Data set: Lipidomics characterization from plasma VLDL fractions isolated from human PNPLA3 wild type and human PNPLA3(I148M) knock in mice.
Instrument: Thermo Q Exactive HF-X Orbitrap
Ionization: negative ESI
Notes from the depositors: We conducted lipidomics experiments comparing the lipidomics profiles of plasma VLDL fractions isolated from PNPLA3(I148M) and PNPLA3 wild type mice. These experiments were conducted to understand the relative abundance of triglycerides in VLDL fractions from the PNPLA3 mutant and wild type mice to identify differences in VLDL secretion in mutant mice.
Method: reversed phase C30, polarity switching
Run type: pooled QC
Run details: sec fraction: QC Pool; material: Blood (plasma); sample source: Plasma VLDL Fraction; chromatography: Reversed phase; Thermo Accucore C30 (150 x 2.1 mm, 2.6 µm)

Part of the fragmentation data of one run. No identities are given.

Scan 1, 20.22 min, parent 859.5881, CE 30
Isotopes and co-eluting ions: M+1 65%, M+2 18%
[
115.9198/1.00
158.9747/0.80
100.9325/0.76
699.7546/0.10
755.3322/0.09
575.5260/0.08
382.0242/0.06
245.1709/0.06
68.9266/0.06
]

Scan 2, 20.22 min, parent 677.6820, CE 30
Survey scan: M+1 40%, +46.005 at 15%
[
210.8891/1.00
59.0127/0.97
210.8764/0.75
677.6811/0.60
91.0210/0.27
647.6709/0.24
128.0088/0.17
497.0505/0.16
464.8480/0.16
388.3160/0.15
225.2219/0.14
352.9440/0.14
73.9135/0.14
370.0912/0.14
]

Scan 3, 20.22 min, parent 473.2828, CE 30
[
473.2827/1.00
210.8806/0.19
210.8597/0.08
55.9881/0.05
373.2965/0.05
276.1418/0.05
274.2244/0.05
55.9272/0.04
210.8987/0.04
271.9969/0.04
60.9629/0.03
]

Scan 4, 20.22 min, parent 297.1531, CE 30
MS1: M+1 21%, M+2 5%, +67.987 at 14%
[
297.1530/1.00
211.9622/0.03
211.9749/0.02
232.9238/0.02
281.0168/0.02
92.9267/0.01
183.0117/0.01
75.0585/0.01
102.0379/0.01
101.0241/0.01
241.8483/0.01
140.9485/0.01
]

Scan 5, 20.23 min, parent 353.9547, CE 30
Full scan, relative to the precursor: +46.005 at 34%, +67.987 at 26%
[
217.9792/1.00
106.9853/0.13
285.9675/0.05
125.1244/0.02
]

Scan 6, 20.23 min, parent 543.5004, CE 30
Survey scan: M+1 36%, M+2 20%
[
213.9840/1.00
213.9965/0.64
348.1215/0.36
467.6964/0.33
345.4040/0.30
56.0040/0.28
185.2028/0.28
145.1021/0.27
63.9760/0.27
]

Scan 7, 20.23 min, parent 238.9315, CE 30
[
223.0282/1.00
102.9558/0.42
195.1386/0.18
213.9789/0.04
91.0211/0.03
112.9847/0.03
81.9768/0.02
58.9425/0.02
]

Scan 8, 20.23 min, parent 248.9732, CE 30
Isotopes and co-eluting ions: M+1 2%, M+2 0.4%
[
248.9731/1.00
112.9846/0.09
210.8223/0.01
154.9728/0.01
]

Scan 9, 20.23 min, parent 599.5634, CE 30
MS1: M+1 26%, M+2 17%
[
91.0209/1.00
161.0432/0.67
448.7870/0.62
457.0432/0.60
371.3416/0.58
173.1805/0.58
477.4591/0.57
93.0004/0.53
93.0741/0.50
]

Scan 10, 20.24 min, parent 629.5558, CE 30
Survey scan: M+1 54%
[
210.2277/1.00
210.2475/0.39
210.2061/0.29
211.2255/0.24
361.3350/0.23
442.0573/0.22
202.2237/0.22
175.8722/0.21
87.9539/0.20
181.9644/0.19
141.1680/0.19
105.0719/0.18
]

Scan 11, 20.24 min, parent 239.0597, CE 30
[
223.0281/1.00
102.9558/0.40
195.1385/0.09
91.0210/0.06
154.0629/0.03
153.8429/0.02
112.9845/0.02
]

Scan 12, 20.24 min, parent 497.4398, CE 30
[
481.4082/1.00
91.0210/0.88
59.0127/0.13
162.2080/0.12
61.9456/0.12
213.9124/0.12
453.2506/0.11
240.7519/0.11
371.0547/0.11
271.8232/0.11
264.9072/0.11
207.8493/0.11
96.0818/0.10
105.0874/0.10
]

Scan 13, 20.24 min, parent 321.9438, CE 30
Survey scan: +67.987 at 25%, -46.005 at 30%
[
128.0092/1.00
207.9504/0.27
185.9685/0.26
134.0176/0.15
77.8734/0.15
231.8426/0.15
213.2241/0.15
69.9892/0.13
]

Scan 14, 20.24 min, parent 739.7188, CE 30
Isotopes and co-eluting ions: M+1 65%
[
133.0690/1.00
354.2374/0.97
128.9394/0.96
164.9927/0.94
530.2233/0.92
300.9884/0.91
91.0211/0.89
199.8334/0.89
174.0264/0.86
174.0807/0.86
107.0589/0.77
176.1885/0.76
]

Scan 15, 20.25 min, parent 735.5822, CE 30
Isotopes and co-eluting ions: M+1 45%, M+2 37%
[
91.0211/1.00
335.8678/0.86
319.0658/0.83
648.5001/0.79
340.0388/0.78
468.0513/0.77
67.0073/0.76
269.8649/0.75
70.9824/0.74
500.0606/0.73
69.9107/0.73
317.8605/0.71
203.8402/0.69
101.0557/0.67
]

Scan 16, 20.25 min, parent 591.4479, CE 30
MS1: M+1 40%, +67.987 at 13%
[
523.5123/1.00
448.3681/0.61
78.0642/0.60
242.3069/0.58
89.1165/0.55
60.9519/0.51
]

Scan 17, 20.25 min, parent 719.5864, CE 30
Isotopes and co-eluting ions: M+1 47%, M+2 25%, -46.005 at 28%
[
59.0127/1.00
61.9873/0.97
546.8375/0.41
331.4111/0.38
163.7986/0.38
81.0749/0.36
223.0285/0.36
60.0537/0.35
596.5281/0.35
132.8685/0.35
125.0400/0.33
]

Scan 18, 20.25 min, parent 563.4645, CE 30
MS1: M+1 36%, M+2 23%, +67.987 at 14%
[
495.4786/1.00
396.3566/0.36
184.8385/0.36
418.4601/0.36
511.0206/0.35
383.4087/0.35
368.9181/0.34
131.0251/0.32
59.0128/0.30
51.9763/0.30
]

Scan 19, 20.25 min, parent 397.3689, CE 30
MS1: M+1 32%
[
59.0127/1.00
397.3689/0.84
210.2514/0.55
210.2639/0.31
367.3578/0.10
351.3632/0.10
339.1989/0.08
257.2379/0.07
133.9188/0.06
247.0851/0.06
130.9318/0.05
135.8581/0.05
55.9712/0.05
172.8542/0.05
]

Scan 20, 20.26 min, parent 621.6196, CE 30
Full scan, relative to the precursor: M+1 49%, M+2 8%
[
59.0127/1.00
621.6197/0.53
212.9793/0.37
591.6083/0.27
91.0210/0.12
212.9660/0.07
116.1197/0.07
156.0657/0.06
101.0065/0.06
324.0482/0.06
115.8389/0.06
86.9323/0.05
]

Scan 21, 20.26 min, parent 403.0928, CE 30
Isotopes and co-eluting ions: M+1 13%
[
115.9197/1.00
100.9325/0.80
158.9749/0.63
297.8203/0.16
51.9443/0.16
109.0114/0.14
]

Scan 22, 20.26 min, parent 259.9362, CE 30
[
259.9362/1.00
191.9459/0.06
223.8825/0.04
75.0913/0.03
]

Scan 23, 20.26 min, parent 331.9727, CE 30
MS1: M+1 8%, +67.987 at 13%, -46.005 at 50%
[
128.0092/1.00
217.9793/0.39
112.9848/0.12
106.9854/0.08
195.9848/0.06
195.9976/0.05
245.7662/0.04
210.8899/0.03
163.0399/0.03
]

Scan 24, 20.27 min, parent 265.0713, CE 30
[
112.9844/1.00
96.9589/0.84
128.0091/0.55
129.0124/0.44
129.0062/0.32
97.0583/0.25
162.8240/0.24
]

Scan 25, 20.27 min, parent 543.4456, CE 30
[
396.9124/1.00
212.0262/0.99
223.0335/0.99
59.9367/0.97
165.9301/0.92
91.0211/0.87
]

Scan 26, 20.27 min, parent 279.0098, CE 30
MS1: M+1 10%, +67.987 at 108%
[
128.0092/1.00
232.9242/0.09
215.1148/0.07
243.1097/0.06
]

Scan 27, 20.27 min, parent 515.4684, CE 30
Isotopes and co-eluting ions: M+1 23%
[
210.2405/1.00
311.1693/0.08
162.1787/0.07
154.9925/0.06
164.0981/0.06
141.8440/0.06
198.0586/0.06
]

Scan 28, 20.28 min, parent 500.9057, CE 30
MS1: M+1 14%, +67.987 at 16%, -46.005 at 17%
[
297.1538/1.00
483.3866/0.88
125.9290/0.76
163.0944/0.76
395.7897/0.74
91.0208/0.74
381.2476/0.68
98.0216/0.67
352.3723/0.66
93.0167/0.66
]

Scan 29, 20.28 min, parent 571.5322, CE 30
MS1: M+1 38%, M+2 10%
[
210.2670/1.00
210.2542/0.51
91.0209/0.16
513.5973/0.12
409.8179/0.12
532.8088/0.10
500.9454/0.10
57.0372/0.09
271.9298/0.09
65.0744/0.09
246.7906/0.08
]

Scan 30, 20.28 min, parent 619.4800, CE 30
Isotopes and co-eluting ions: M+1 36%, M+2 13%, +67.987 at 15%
[
551.5405/1.00
150.9884/0.63
417.6833/0.55
241.2653/0.49
143.9167/0.43
220.1336/0.42
136.0548/0.38
]

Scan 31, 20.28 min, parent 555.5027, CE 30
[
555.4973/1.00
93.0166/0.48
91.0211/0.45
463.4513/0.26
535.4899/0.13
464.0375/0.06
540.9707/0.06
356.7899/0.06
383.0466/0.06
450.0712/0.06
538.9294/0.06
380.0368/0.06
381.2952/0.05
65.9974/0.05
]

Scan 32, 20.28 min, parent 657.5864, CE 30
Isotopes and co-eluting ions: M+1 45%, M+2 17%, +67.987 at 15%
[
112.9843/1.00
299.1275/0.65
516.1350/0.65
147.1251/0.64
361.7525/0.61
360.3409/0.61
57.0786/0.57
265.2874/0.57
316.2358/0.55
91.8660/0.53
142.1619/0.52
]

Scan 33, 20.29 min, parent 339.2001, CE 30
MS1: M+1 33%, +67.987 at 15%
[
339.1999/1.00
128.0092/0.03
304.0488/0.02
91.0447/0.02
69.9561/0.02
275.1703/0.02
161.0573/0.02
286.8835/0.02
336.0861/0.02
]

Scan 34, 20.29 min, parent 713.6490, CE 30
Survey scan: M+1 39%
[
699.4727/1.00
62.0004/0.68
271.1523/0.62
465.5584/0.58
559.5680/0.57
502.3207/0.55
]

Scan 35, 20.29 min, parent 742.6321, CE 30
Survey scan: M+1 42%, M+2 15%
[
61.9873/1.00
92.9014/0.07
93.0976/0.07
388.9144/0.06
248.0163/0.06
356.3093/0.06
221.0975/0.05
]

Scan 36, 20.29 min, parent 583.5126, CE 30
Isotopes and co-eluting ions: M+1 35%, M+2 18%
[
93.0164/1.00
91.0210/0.89
491.4835/0.49
563.5224/0.32
311.1690/0.21
194.8456/0.20
462.4272/0.20
566.7288/0.19
94.8554/0.19
86.0956/0.18
58.9010/0.17
149.1334/0.17
]

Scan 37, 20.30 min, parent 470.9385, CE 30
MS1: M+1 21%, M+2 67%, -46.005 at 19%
[
379.3588/1.00
91.0210/0.38
93.0164/0.31
291.2833/0.30
242.7609/0.28
454.3779/0.28
218.8519/0.25
110.9613/0.24
455.2675/0.24
383.2535/0.24
404.6589/0.23
231.8012/0.23
286.0764/0.23
58.0836/0.21
]

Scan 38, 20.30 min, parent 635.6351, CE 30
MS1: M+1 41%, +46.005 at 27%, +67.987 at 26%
[
210.8114/1.00
59.0128/0.78
635.6375/0.47
605.6282/0.25
591.6105/0.16
87.0441/0.15
210.8018/0.12
91.0212/0.10
299.7834/0.10
432.0305/0.08
426.9329/0.08
214.0642/0.08
58.0246/0.07
329.9912/0.07
]

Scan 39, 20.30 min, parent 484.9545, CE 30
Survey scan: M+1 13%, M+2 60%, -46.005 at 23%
[
210.8291/1.00
93.0168/0.28
91.0211/0.25
453.3753/0.10
301.9610/0.09
150.1189/0.08
87.9321/0.08
]

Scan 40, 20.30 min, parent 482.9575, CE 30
[
59.0127/1.00
467.3932/0.54
91.0211/0.47
72.9919/0.29
242.7913/0.27
77.9608/0.22
61.9371/0.22
129.8848/0.22
122.9077/0.21
124.0940/0.19
]

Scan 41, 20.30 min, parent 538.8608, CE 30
[
59.0128/1.00
91.0211/0.72
508.5178/0.34
113.0504/0.25
319.2360/0.24
84.0256/0.24
456.9462/0.23
197.0956/0.22
]

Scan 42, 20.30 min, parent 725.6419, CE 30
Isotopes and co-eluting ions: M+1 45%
[
116.9094/1.00
387.9441/0.99
294.0956/0.99
265.0347/0.93
381.3144/0.93
]

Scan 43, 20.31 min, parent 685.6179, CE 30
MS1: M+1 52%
[
621.0346/1.00
331.8628/0.98
362.9556/0.98
381.0971/0.95
242.9022/0.89
208.9956/0.88
468.9220/0.87
209.1126/0.80
]

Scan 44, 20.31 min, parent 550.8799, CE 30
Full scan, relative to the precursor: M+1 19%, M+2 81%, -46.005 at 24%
[
59.0127/1.00
483.4414/0.75
91.0209/0.57
162.1948/0.46
331.0385/0.43
521.5275/0.43
248.2849/0.39
367.2759/0.38
133.1355/0.37
156.0148/0.36
184.0006/0.35
62.0704/0.33
303.8258/0.33
85.0439/0.31
]

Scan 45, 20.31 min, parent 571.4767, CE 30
[
210.9207/1.00
210.9338/0.36
462.2456/0.14
91.0209/0.13
237.0399/0.12
147.9667/0.12
364.1306/0.12
499.9415/0.11
91.0652/0.10
119.9673/0.10
59.9424/0.10
173.2099/0.10
121.0991/0.09
]

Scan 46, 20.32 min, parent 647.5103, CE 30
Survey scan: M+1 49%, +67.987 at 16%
[
579.5724/1.00
59.0129/0.89
150.9883/0.73
480.4022/0.65
128.0087/0.64
624.8478/0.62
540.2003/0.57
633.7313/0.55
220.7660/0.55
]

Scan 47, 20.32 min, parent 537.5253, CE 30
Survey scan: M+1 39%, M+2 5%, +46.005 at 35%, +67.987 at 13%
[
537.5253/1.00
59.0127/0.78
507.5150/0.32
491.5205/0.11
91.0209/0.11
382.9841/0.07
450.4396/0.07
164.1099/0.06
194.1880/0.06
466.0734/0.06
118.9028/0.05
]

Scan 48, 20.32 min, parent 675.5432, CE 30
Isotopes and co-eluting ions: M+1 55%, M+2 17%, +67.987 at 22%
[
150.9879/1.00
381.2799/0.77
325.0846/0.75
59.0127/0.72
530.6047/0.71
162.1696/0.70
317.3815/0.68
267.7461/0.65
581.8585/0.63
142.9551/0.57
96.0782/0.54
]

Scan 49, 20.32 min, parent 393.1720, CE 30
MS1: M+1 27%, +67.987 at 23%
[
325.1842/1.00
166.8073/0.05
179.9753/0.05
102.9360/0.05
286.0938/0.05
258.3227/0.04
324.2744/0.04
166.7989/0.04
124.8310/0.04
]

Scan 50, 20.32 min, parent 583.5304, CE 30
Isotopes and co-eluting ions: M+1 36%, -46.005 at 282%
[
583.5291/1.00
93.0166/0.54
91.0209/0.41
311.1693/0.17
491.4845/0.17
178.1902/0.08
255.0838/0.08
64.0938/0.08
]

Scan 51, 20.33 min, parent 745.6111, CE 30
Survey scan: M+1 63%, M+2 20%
[
699.6067/1.00
603.9484/0.42
61.9946/0.41
699.8963/0.38
343.2694/0.37
459.4952/0.37
695.0201/0.37
628.4864/0.37
117.0984/0.36
460.3691/0.36
165.1094/0.35
397.8255/0.33
161.9783/0.32
]

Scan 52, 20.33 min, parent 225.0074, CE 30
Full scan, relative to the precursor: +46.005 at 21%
[
225.0074/1.00
208.9761/0.17
124.0143/0.05
63.0919/0.03
98.8790/0.03
154.1538/0.02
113.9246/0.02
75.0686/0.02
]

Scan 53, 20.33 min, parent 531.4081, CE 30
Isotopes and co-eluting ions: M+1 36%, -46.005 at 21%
[
61.0111/1.00
310.1688/0.95
213.1524/0.94
53.0105/0.89
99.9228/0.88
235.9029/0.86
]

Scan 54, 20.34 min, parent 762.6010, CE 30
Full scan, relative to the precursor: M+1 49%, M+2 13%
[
61.9873/1.00
211.0077/0.20
128.0093/0.02
734.2411/0.02
]

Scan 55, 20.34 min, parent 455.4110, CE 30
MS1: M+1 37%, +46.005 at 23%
[
455.4101/1.00
75.0076/0.12
59.0128/0.09
91.0209/0.09
173.9317/0.09
85.0285/0.08
449.3734/0.08
173.9410/0.08
208.9408/0.08
313.7774/0.08
125.9618/0.07
55.9143/0.07
162.1409/0.07
137.0761/0.07
]

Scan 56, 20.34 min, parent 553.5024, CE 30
[
91.0210/1.00
537.4716/0.71
74.9896/0.14
93.0004/0.13
456.4198/0.09
468.0436/0.08
165.0368/0.08
253.8500/0.08
157.9323/0.08
69.9091/0.08
72.0728/0.08
415.6909/0.07
497.1035/0.07
514.1149/0.07
]

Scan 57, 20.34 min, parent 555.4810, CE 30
[
93.0166/1.00
91.0210/0.70
463.4517/0.43
535.4910/0.33
285.2959/0.12
95.9400/0.11
187.1915/0.11
59.9640/0.10
94.0605/0.10
]

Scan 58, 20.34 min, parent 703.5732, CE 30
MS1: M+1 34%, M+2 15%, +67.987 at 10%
[
273.1226/1.00
93.0100/0.99
71.0999/0.88
64.9327/0.85
150.9876/0.83
61.9417/0.78
]

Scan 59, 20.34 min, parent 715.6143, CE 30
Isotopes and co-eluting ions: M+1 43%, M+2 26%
[
212.7431/1.00
302.6021/0.44
212.7554/0.37
547.9100/0.23
62.8503/0.21
87.3770/0.21
101.3799/0.20
267.3425/0.19
57.7681/0.19
467.5937/0.19
134.3115/0.18
55.3489/0.18
93.1326/0.18
63.4557/0.17
]

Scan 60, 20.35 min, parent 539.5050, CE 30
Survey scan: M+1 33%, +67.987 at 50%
[
539.5048/1.00
91.0210/0.63
523.4548/0.40
296.3133/0.19
269.9725/0.17
441.7121/0.16
84.9971/0.15
92.0041/0.15
325.9460/0.14
]

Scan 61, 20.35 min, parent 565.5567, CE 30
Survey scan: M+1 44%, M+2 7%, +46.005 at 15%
[
565.5568/1.00
59.0127/0.97
535.5474/0.37
91.0210/0.30
481.4064/0.15
157.1069/0.09
198.7926/0.09
451.3650/0.08
308.7784/0.08
62.9608/0.08
63.9104/0.07
77.0152/0.07
]

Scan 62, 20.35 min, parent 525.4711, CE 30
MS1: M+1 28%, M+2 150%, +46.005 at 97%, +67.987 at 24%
[
509.4401/1.00
91.0211/0.95
74.9898/0.13
95.8865/0.10
145.1012/0.10
145.9030/0.09
86.9370/0.09
62.8856/0.09
178.9012/0.08
215.0206/0.08
306.9109/0.08
111.9963/0.08
]

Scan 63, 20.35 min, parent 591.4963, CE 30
[
523.5093/1.00
243.7810/0.40
447.0107/0.37
346.9347/0.37
350.9669/0.36
256.1414/0.36
158.8333/0.35
434.7668/0.33
214.8954/0.33
315.6577/0.33
72.9843/0.32
292.7361/0.32
60.0336/0.32
79.9382/0.31
]

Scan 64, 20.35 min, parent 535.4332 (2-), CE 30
[
467.4470/1.00
210.5368/0.50
214.5840/0.36
210.5576/0.36
214.5948/0.21
302.5912/0.16
202.1052/0.15
210.5155/0.15
761.6736/0.14
214.5730/0.13
99.6151/0.13
302.6080/0.13
78.5377/0.12
102.6139/0.12
]

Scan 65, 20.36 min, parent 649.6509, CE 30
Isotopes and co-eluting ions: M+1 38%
[
59.0127/1.00
649.6538/0.45
619.6407/0.19
91.0210/0.17
555.8287/0.08
492.3529/0.08
141.1644/0.08
450.0294/0.08
399.9766/0.08
453.1570/0.07
366.7290/0.07
123.8916/0.07
]

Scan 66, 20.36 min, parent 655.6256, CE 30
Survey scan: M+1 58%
[
150.9028/1.00
645.7714/0.91
91.0209/0.90
490.0623/0.90
519.5514/0.88
75.0417/0.74
]

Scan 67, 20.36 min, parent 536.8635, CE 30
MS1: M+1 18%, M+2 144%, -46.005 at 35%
[
210.9926/1.00
59.0127/0.84
211.0056/0.79
507.5154/0.35
468.4489/0.20
91.0211/0.19
459.9002/0.18
94.8883/0.16
]

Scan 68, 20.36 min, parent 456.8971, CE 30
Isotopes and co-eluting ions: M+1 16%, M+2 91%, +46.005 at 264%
[
210.9815/1.00
91.0211/0.47
211.0000/0.44
365.3429/0.33
91.0386/0.28
210.9604/0.27
127.8645/0.24
57.0660/0.24
]

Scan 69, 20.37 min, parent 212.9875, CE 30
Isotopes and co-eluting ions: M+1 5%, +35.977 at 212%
[
128.0092/1.00
168.9886/0.06
61.9873/0.02
]

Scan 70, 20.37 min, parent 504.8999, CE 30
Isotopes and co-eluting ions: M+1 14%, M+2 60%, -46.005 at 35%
[
112.9845/1.00
80.1003/1.00
111.1367/0.98
219.1389/0.92
284.9595/0.91
311.1689/0.91
204.9158/0.90
315.2714/0.89
363.6734/0.89
253.1568/0.89
233.1055/0.88
317.3655/0.86
356.8133/0.86
218.8121/0.81
]

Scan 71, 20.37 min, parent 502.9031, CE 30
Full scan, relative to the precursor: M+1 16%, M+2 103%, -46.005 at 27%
[
261.1228/1.00
241.2735/0.96
265.1553/0.91
426.3458/0.82
94.9099/0.78
]

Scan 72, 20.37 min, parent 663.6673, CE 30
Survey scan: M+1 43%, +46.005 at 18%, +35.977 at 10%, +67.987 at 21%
[
210.7919/1.00
59.0128/0.85
663.6702/0.50
210.8044/0.26
97.9874/0.12
91.0209/0.12
615.1938/0.12
358.2904/0.11
56.9194/0.11
88.9317/0.10
230.9319/0.10
282.2018/0.10
63.0282/0.09
108.9504/0.08
]

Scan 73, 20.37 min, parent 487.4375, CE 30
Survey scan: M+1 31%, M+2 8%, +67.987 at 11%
[
210.7755/1.00
210.7974/0.64
210.7939/0.49
251.0516/0.35
286.0920/0.33
52.0317/0.28
60.0740/0.28
210.8164/0.27
92.8903/0.27
58.9728/0.26
]

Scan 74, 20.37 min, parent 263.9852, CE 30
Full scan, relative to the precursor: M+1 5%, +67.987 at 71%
[
128.0092/1.00
61.9873/0.05
195.9971/0.04
]

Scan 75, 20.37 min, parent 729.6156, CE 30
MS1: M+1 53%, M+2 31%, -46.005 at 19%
[
699.5051/1.00
469.7755/0.55
655.6060/0.52
567.5794/0.50
96.0327/0.47
157.0887/0.45
161.1635/0.44
70.0145/0.43
202.9233/0.42
]

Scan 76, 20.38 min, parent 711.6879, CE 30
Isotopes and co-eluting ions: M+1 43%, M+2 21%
[
594.9096/1.00
353.0638/0.81
458.0006/0.66
306.6860/0.66
475.8203/0.66
221.8263/0.63
50.0045/0.61
]

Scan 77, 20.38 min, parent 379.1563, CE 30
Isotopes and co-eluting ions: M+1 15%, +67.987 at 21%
[
311.1687/1.00
174.9554/0.41
212.1331/0.04
308.2231/0.04
162.0902/0.03
71.0782/0.03
205.9383/0.03
]

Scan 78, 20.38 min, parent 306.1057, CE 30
[
61.9873/1.00
102.9557/0.19
262.1844/0.07
223.0928/0.06
59.0647/0.06
80.9841/0.06
115.9860/0.06
67.0509/0.05
52.9368/0.05
]

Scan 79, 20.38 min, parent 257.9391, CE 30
[
257.9390/1.00
128.0092/0.18
171.9557/0.03
145.9408/0.03
183.8138/0.01
253.3142/0.01
246.1109/0.01
132.1233/0.01
90.8708/0.01
167.1878/0.01
132.8324/0.01
]

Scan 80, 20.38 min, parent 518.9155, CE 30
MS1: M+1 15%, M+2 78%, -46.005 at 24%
[
213.1050/1.00
310.8635/0.19
99.9841/0.15
231.7952/0.15
61.0319/0.15
313.3546/0.14
132.8867/0.14
]

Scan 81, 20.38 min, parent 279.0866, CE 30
[
128.0092/1.00
215.1149/0.09
243.1103/0.08
232.9245/0.08
]

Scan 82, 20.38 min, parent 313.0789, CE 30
[
91.0210/1.00
59.0128/0.19
280.9169/0.11
60.9032/0.09
]

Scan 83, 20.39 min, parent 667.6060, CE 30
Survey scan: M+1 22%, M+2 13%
[
93.0168/1.00
91.0210/0.98
598.7628/0.60
316.7467/0.51
51.8978/0.42
]

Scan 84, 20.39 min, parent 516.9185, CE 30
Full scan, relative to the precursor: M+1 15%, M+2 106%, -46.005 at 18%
[
312.8219/1.00
270.3217/0.88
70.9975/0.82
92.0714/0.82
118.9569/0.80
51.0549/0.80
]

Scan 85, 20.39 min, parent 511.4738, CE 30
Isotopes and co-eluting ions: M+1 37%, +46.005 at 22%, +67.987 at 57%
[
511.4740/1.00
495.4239/0.39
91.0210/0.36
59.0127/0.13
157.8936/0.12
162.0748/0.12
271.0163/0.12
75.0077/0.12
508.3196/0.10
276.3448/0.10
313.7185/0.10
]

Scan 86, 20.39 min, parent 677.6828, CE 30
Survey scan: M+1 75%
[
59.0127/1.00
677.6820/0.45
647.6725/0.21
284.2003/0.11
246.8452/0.11
91.0211/0.11
323.6842/0.11
515.0316/0.10
194.9536/0.10
575.0611/0.10
622.5504/0.10
87.9923/0.10
85.9643/0.10
]

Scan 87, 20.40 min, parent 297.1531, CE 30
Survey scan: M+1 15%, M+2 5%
[
297.1530/1.00
211.0220/0.07
232.9249/0.02
92.9268/0.01
281.0156/0.01
211.0092/0.01
102.9557/0.01
149.0088/0.01
94.0803/0.01
87.9662/0.01
95.9700/0.01
146.0450/0.01
]

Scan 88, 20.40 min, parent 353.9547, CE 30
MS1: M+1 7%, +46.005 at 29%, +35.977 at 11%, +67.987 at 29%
[
217.9793/1.00
106.9853/0.14
285.9664/0.05
284.9781/0.03
179.0027/0.03
167.8739/0.03
239.8802/0.03
271.0866/0.02
260.9117/0.02
74.9177/0.02
]

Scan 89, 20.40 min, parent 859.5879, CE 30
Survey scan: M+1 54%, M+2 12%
[
115.9197/1.00
158.9746/0.81
100.9326/0.67
718.6334/0.07
89.0357/0.06
]

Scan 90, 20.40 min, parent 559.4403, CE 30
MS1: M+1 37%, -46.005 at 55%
[
185.1233/1.00
553.0526/0.97
132.1666/0.84
82.9261/0.83
]

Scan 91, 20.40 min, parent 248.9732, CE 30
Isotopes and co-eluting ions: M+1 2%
[
248.9732/1.00
112.9846/0.09
210.8245/0.01
154.9730/0.01
]
